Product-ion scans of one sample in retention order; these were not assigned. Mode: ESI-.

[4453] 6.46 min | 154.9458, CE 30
(154.946 100)
(72.991 6)
(128.441 2)
(110.044 1)

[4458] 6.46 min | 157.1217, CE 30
(157.122 100)
(113.925 70)
(98.938 18)
(93.052 12)
(75.007 6)
(92.049 3)
(146.089 3)
(145.925 3)

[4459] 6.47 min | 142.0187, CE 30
(82.976 100)
(86.270 94)
(83.197 78)
(87.079 78)
(129.470 75)

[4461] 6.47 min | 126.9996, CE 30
(77.479 100)
(84.670 100)

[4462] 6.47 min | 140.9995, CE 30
(115.224 100)
(72.903 96)
(78.406 86)
(125.737 82)

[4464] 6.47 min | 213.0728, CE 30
(149.115 100)
(147.099 48)
(142.003 21)
(93.052 17)
(92.049 15)
(157.014 14)
(136.042 14)
(141.000 13)
(137.046 10)
(148.112 7)

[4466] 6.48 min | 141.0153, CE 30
(123.571 100)
(89.510 92)
(79.960 90)
(110.910 90)
(82.119 86)

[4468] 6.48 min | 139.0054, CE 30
(96.959 100)
(139.005 37)
(77.002 5)

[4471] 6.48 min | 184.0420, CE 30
(184.042 100)
(166.031 9)
(76.968 2)
(94.979 2)

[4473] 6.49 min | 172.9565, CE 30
(154.946 100)
(172.956 20)
(76.968 2)

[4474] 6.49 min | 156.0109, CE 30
(156.011 100)
(92.049 46)
(78.972 2)
(79.980 2)

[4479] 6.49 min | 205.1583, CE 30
(205.158 100)
(203.141 2)
(138.115 1)

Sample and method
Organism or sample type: Homo sapiens
Mass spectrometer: Thermo Q Exactive Plus Orbitrap
Sample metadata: material: jejunum lumen supernatant; time: time point 6; method: CSH, negative mode; factor: Time point 6
Study: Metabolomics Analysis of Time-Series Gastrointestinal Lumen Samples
